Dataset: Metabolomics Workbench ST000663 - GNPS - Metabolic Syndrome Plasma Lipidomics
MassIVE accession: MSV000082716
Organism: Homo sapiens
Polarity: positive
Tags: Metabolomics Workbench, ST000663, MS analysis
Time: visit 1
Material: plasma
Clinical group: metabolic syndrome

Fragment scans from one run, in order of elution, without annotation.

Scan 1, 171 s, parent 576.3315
119.085 [349], 133.063 [85], 147.116 [32], 184.074 [40], 243.100 [25], 263.128 [141], 307.118 [40], 378.091 [29], 397.189 [80], 397.207 [61], 411.180 [62], 531.273 [999], 559.297 [128], 559.327 [25], 576.332 [484]

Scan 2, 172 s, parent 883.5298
353.233 [204], 419.189 [27], 553.255 [999], 761.200 [28], 821.283 [118], 823.311 [48], 883.541 [282]

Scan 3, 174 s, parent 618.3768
88.113 [999], 119.082 [103], 178.018 [63], 184.073 [43], 337.237 [160], 338.240 [85], 382.176 [154], 400.184 [95], 400.204 [95], 531.263 [109], 531.294 [346]

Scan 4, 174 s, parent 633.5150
59.064 [709], 102.130 [395], 103.089 [288], 103.132 [110], 118.087 [88], 353.199 [330], 633.517 [999]

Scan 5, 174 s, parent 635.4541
59.064 [19], 337.200 [25], 355.215 [151], 373.226 [58], 391.252 [30], 515.340 [8], 532.278 [15], 533.343 [5], 547.323 [20], 553.275 [10], 565.207 [21], 574.259 [21], 575.165 [10], 575.331 [21], 575.367 [17], 579.217 [10], 582.421 [10], 635.458 [999]

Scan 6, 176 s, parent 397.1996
102.063 [54], 119.085 [729], 133.065 [123], 149.022 [130], 150.025 [480], 216.950 [944], 256.970 [999], 263.134 [376], 274.979 [679], 338.971 [197]

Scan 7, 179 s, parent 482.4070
89.062 [61], 133.087 [144], 177.112 [81], 221.137 [47], 225.062 [85], 239.158 [81], 268.993 [72], 283.047 [74], 283.177 [635], 283.193 [95], 383.374 [61], 411.358 [85], 419.389 [178], 419.406 [98], 429.371 [355], 429.392 [74], 447.378 [263], 447.389 [102], 447.398 [84], 465.135 [108], 465.386 [260], 482.402 [999]

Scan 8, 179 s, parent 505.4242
59.060 [22], 165.030 [56], 205.159 [42], 259.163 [117], 361.350 [55], 375.356 [112], 425.380 [120], 449.189 [189], 487.413 [245], 505.426 [999]

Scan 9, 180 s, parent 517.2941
91.051 [143], 119.087 [783], 133.100 [173], 237.170 [463], 323.219 [360], 457.281 [999], 517.293 [228]

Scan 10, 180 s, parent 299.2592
96.951 [132], 96.963 [77], 114.959 [25], 130.938 [827], 130.963 [72], 153.018 [58], 159.001 [60], 187.001 [999], 243.062 [364], 281.047 [26]

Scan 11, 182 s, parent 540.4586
133.107 [29], 137.130 [59], 191.181 [79], 205.155 [36], 225.048 [38], 237.183 [58], 251.204 [544], 327.186 [91], 327.202 [274], 357.307 [95], 373.315 [195], 387.321 [99], 459.420 [189], 469.403 [543], 487.413 [247], 489.057 [56], 505.085 [128], 505.428 [999], 522.417 [87], 523.412 [58], 523.433 [697], 540.457 [700]

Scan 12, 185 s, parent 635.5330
59.063 [394], 119.085 [86], 133.060 [455], 177.087 [420], 355.209 [74], 355.222 [149], 373.228 [457], 582.425 [999], 617.438 [196], 635.530 [298]

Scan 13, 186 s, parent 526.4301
89.063 [27], 133.082 [65], 177.127 [25], 327.207 [188], 406.241 [76], 491.346 [125], 491.368 [42], 509.351 [298], 509.375 [128], 526.438 [999]

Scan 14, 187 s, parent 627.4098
201.128 [28], 203.145 [56], 219.173 [999], 521.208 [45], 591.433 [71], 627.405 [529]

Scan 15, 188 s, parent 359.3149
85.068 [51], 136.931 [152], 196.953 [52], 196.982 [104], 257.008 [89], 257.969 [90], 264.274 [30], 301.155 [32], 311.305 [33], 323.225 [234], 341.300 [69], 342.096 [999], 359.315 [581]

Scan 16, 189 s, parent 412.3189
71.089 [48], 85.102 [49], 89.059 [53], 101.061 [49], 107.072 [90], 107.079 [70], 117.093 [49], 129.136 [51], 149.025 [226], 150.035 [111], 151.030 [93], 213.226 [83], 275.258 [999], 352.310 [893], 377.188 [176], 395.161 [90], 395.196 [60], 395.219 [270], 395.253 [45], 395.281 [233], 395.338 [90], 395.373 [135]

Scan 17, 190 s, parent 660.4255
88.109 [16], 184.075 [68], 369.238 [96], 483.370 [147], 660.423 [999]

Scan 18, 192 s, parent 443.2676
98.976 [23], 308.247 [35], 309.212 [519], 323.227 [999], 327.216 [144], 327.233 [27], 341.233 [425], 383.243 [155], 401.259 [121], 401.278 [30], 443.273 [346]

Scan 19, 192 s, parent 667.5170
309.211 [229], 323.224 [344], 327.222 [122], 341.234 [147], 345.236 [14], 359.238 [12], 383.246 [63], 401.255 [15], 607.429 [17], 607.498 [257], 625.503 [25], 667.516 [999]

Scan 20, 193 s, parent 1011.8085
309.209 [55], 327.220 [27], 383.246 [26], 401.258 [23], 635.490 [30], 653.501 [41], 667.518 [999], 685.528 [54], 727.537 [127], 951.787 [36], 1011.810 [788]

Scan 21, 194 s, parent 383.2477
98.975 [23], 309.215 [22], 323.226 [999], 341.237 [423], 359.243 [33], 383.253 [199]

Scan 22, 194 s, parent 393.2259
149.025 [672], 150.024 [228], 167.027 [40], 351.314 [699], 352.298 [58], 352.306 [262], 393.225 [999]

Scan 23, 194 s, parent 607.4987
323.227 [999], 341.235 [370], 478.342 [57], 590.370 [63], 607.502 [469]

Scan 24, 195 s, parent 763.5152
309.214 [110], 327.219 [97], 345.241 [50], 383.247 [143], 401.259 [97], 419.220 [59], 443.275 [16], 475.296 [57], 635.485 [103], 635.507 [22], 653.508 [217], 667.518 [48], 703.443 [26], 719.564 [21], 727.493 [10], 727.544 [437], 763.520 [999]

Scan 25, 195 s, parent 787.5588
184.077 [25], 309.211 [148], 327.218 [78], 383.248 [70], 401.259 [68], 443.269 [969], 461.265 [24], 461.284 [24], 635.485 [115], 653.481 [40], 653.509 [57], 667.514 [285], 685.528 [26], 727.430 [23], 727.534 [455], 787.561 [999]

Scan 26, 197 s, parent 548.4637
119.086 [459], 133.065 [111], 235.147 [49], 237.163 [21], 251.199 [45], 263.127 [85], 279.124 [24], 279.234 [40], 307.117 [247], 324.228 [22], 397.201 [116], 411.181 [93], 451.364 [41], 468.390 [42], 513.430 [24], 531.273 [999], 531.440 [86]

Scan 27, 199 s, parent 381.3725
109.100 [106], 127.111 [228], 172.943 [999], 200.971 [144], 214.994 [743], 218.982 [600], 260.958 [655], 278.958 [846], 323.225 [911], 363.313 [579]

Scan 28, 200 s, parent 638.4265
59.063 [197], 59.086 [8], 300.246 [9], 335.173 [15], 337.038 [25], 453.127 [6], 461.167 [23], 525.176 [37], 578.181 [32], 578.381 [13], 582.242 [32], 582.276 [6], 620.423 [13], 621.304 [33], 638.423 [999]

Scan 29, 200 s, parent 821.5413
219.174 [132], 294.105 [41], 368.172 [34], 400.151 [62], 456.212 [73], 506.191 [227], 512.268 [25], 512.277 [25], 562.258 [211], 586.352 [78], 618.311 [498], 618.364 [21], 674.380 [232], 674.411 [19], 703.444 [20], 730.431 [64], 730.461 [23], 748.446 [19], 761.268 [18], 761.478 [31], 804.514 [286], 821.539 [999]

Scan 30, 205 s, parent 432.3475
69.041 [24], 119.086 [157], 133.067 [24], 135.078 [23], 135.087 [17], 138.057 [189], 140.065 [16], 166.050 [783], 166.891 [18], 265.972 [17], 415.208 [160], 415.253 [150], 432.346 [999]

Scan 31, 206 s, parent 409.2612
67.073 [35], 149.024 [999], 150.029 [321], 168.045 [55], 279.159 [213], 280.152 [71], 349.234 [521], 349.257 [496], 391.288 [84], 392.291 [699]

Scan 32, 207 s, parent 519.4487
88.112 [178], 88.119 [27], 129.099 [66], 138.054 [69], 149.023 [48], 166.048 [346], 323.219 [140], 398.980 [156], 400.271 [429], 413.256 [119], 432.335 [162], 432.355 [284], 459.343 [334], 501.398 [44], 519.445 [999]

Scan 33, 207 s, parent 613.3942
163.112 [76], 179.105 [376], 219.174 [999], 279.234 [46], 465.247 [268], 484.254 [152], 491.235 [61], 492.869 [61], 540.311 [96], 551.143 [130], 553.265 [184], 596.376 [135]

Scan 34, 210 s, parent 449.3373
59.063 [999], 297.245 [24], 449.332 [939]

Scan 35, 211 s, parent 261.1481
98.977 [999], 99.975 [118], 116.986 [170], 141.005 [257], 158.991 [297], 159.049 [149], 160.002 [596], 160.035 [149], 178.010 [314], 178.055 [105], 201.062 [167]

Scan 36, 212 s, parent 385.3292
59.065 [38], 176.937 [22], 177.012 [66], 180.948 [89], 273.092 [137], 367.332 [32], 368.340 [63], 368.390 [95], 385.332 [999]

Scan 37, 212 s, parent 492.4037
102.128 [999], 102.941 [34], 251.044 [140], 251.056 [24], 307.107 [320], 363.172 [557], 371.958 [43], 419.232 [370], 475.297 [542], 475.327 [49], 492.399 [355]

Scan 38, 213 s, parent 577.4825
119.083 [74], 175.146 [69], 279.233 [156], 321.283 [56], 323.225 [75], 391.352 [619], 405.378 [146], 455.245 [66], 457.281 [417], 475.281 [68], 503.309 [70], 517.205 [71], 523.442 [59], 532.264 [180], 532.291 [144], 541.433 [72], 541.458 [72], 559.465 [798], 559.504 [135], 560.313 [123], 560.455 [209], 577.478 [999]

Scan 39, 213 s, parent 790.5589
184.072 [152], 383.223 [9], 391.287 [7], 605.562 [8], 650.431 [6], 690.448 [7], 730.336 [7], 756.500 [5], 772.545 [207], 790.555 [999]

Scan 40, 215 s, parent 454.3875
95.087 [24], 141.092 [24], 149.024 [43], 219.213 [29], 221.232 [26], 279.226 [63], 301.140 [40], 383.328 [30], 401.339 [117], 413.265 [999], 419.347 [174], 437.360 [137], 454.388 [42]

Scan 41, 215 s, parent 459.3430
69.048 [102], 268.921 [41], 276.991 [21], 338.979 [66], 356.957 [12], 371.185 [24], 379.064 [12], 399.296 [25], 423.241 [26], 442.371 [13], 459.347 [999]

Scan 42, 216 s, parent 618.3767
88.079 [14], 88.114 [154], 149.024 [6], 228.198 [8], 531.257 [24], 573.315 [25], 618.380 [999]

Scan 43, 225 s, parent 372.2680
119.086 [313], 220.122 [273], 235.147 [999], 247.090 [29], 311.295 [113], 355.110 [474], 355.155 [69], 372.268 [770]

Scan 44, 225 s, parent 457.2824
256.961 [32], 285.165 [33], 294.954 [34], 323.228 [999], 337.237 [24], 337.253 [24], 341.236 [303], 355.256 [25], 397.262 [91], 397.291 [143], 415.266 [40], 415.308 [27], 457.277 [692]

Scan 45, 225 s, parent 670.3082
541.160 [85], 597.217 [286], 653.281 [999], 670.308 [121]

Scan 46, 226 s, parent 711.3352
59.064 [137], 426.239 [60], 711.330 [999]

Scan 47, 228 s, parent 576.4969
67.059 [24], 119.088 [44], 147.115 [67], 173.132 [25], 223.173 [70], 277.205 [53], 279.232 [272], 317.236 [25], 375.315 [34], 413.277 [29], 417.370 [29], 447.336 [60], 475.375 [36], 523.442 [35], 523.452 [27], 531.277 [54], 541.467 [155], 558.455 [33], 559.302 [186], 559.362 [33], 559.466 [999], 576.489 [719]

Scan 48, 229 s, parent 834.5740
163.111 [31], 219.170 [70], 364.184 [26], 498.295 [52], 576.268 [93], 632.337 [103], 660.386 [23], 688.368 [37], 688.407 [39], 716.463 [49], 761.470 [179], 761.504 [39], 772.510 [23], 772.544 [28], 817.543 [999]

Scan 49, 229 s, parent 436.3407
149.023 [999], 279.163 [209], 290.014 [213], 391.282 [577], 391.299 [124], 419.316 [171]

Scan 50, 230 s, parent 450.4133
57.073 [29], 59.063 [942], 60.065 [95], 60.072 [30], 60.092 [24], 89.061 [112], 133.082 [27], 151.094 [192], 209.049 [22], 285.016 [52], 289.242 [53], 329.310 [28], 341.056 [257], 347.314 [999], 391.283 [76], 397.342 [31], 408.133 [31], 415.345 [68], 415.358 [281], 433.365 [225], 433.384 [185], 450.419 [295]

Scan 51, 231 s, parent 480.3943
88.113 [999], 89.115 [471], 90.094 [97], 90.116 [93], 102.134 [127], 127.072 [63], 149.039 [68], 207.032 [101], 223.060 [77], 225.044 [147], 241.071 [65], 281.050 [779], 297.084 [145], 297.099 [72], 355.072 [132], 371.109 [135], 372.971 [54], 445.113 [118], 445.355 [197], 463.120 [271], 463.388 [90], 480.388 [644]

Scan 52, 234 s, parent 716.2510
375.048 [71], 587.106 [86], 643.169 [194], 699.232 [999], 716.255 [171]

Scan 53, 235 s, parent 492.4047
60.085 [22], 102.128 [999], 251.044 [87], 307.111 [95], 363.172 [294], 369.209 [40], 419.231 [212], 475.298 [427], 492.400 [241]

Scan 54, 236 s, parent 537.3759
129.055 [37], 208.047 [142], 214.957 [48], 221.087 [98], 240.946 [102], 281.054 [825], 282.045 [551], 357.232 [186], 372.932 [444], 372.951 [190], 385.296 [999], 417.160 [469], 435.167 [617], 477.154 [143], 504.094 [221]

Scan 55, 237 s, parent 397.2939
101.061 [53], 149.024 [253], 150.028 [185], 155.029 [46], 173.043 [182], 190.915 [32], 216.945 [69], 249.072 [27], 250.087 [32], 256.965 [256], 274.981 [66], 276.933 [29], 285.170 [121], 285.182 [29], 316.982 [41], 317.011 [31], 323.220 [31], 337.053 [94], 337.280 [63], 380.208 [50], 380.226 [33], 397.294 [999]

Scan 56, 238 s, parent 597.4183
219.179 [8], 279.231 [23], 281.247 [9], 305.184 [9], 317.177 [153], 319.193 [92], 319.217 [39], 331.202 [20], 335.188 [43], 337.203 [10], 372.938 [16], 403.200 [22], 479.253 [24], 537.291 [63], 541.125 [13], 544.481 [19], 561.489 [19], 562.479 [58], 562.508 [26], 580.404 [7], 580.497 [26], 597.421 [999]

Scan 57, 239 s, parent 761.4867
163.111 [234], 184.075 [198], 217.157 [524], 219.174 [999], 346.173 [189], 371.260 [167], 508.286 [490], 576.255 [95], 595.304 [97], 619.395 [221], 632.328 [690], 655.369 [253], 657.388 [76], 688.401 [324], 688.426 [104], 701.396 [491], 701.415 [452], 703.479 [105], 726.442 [320], 731.414 [107], 743.495 [108], 761.487 [921]

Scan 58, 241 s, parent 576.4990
95.086 [24], 137.132 [33], 151.149 [23], 173.133 [22], 209.150 [33], 223.171 [26], 233.225 [23], 243.215 [28], 261.221 [37], 279.232 [722], 293.248 [22], 305.250 [28], 433.330 [23], 439.352 [24], 447.346 [49], 475.369 [37], 479.405 [25], 523.447 [50], 541.458 [101], 559.298 [44], 559.343 [26], 559.469 [999]

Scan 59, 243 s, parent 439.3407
71.086 [22], 95.091 [50], 214.953 [605], 232.964 [130], 254.900 [122], 256.875 [41], 256.967 [273], 258.944 [479], 274.937 [212], 274.974 [127], 275.017 [169], 292.917 [131], 315.298 [136], 318.963 [182], 333.313 [140], 333.333 [93], 336.993 [47], 351.327 [160], 379.228 [50], 379.329 [199], 439.338 [999]

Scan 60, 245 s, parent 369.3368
55.058 [39], 59.063 [60], 85.065 [428], 95.087 [127], 149.025 [127], 164.953 [267], 167.185 [34], 266.974 [694], 267.275 [170], 277.218 [130], 308.840 [137], 309.225 [137], 324.318 [359], 324.333 [156], 334.206 [79], 334.282 [190], 352.194 [146], 352.318 [98], 369.340 [999]
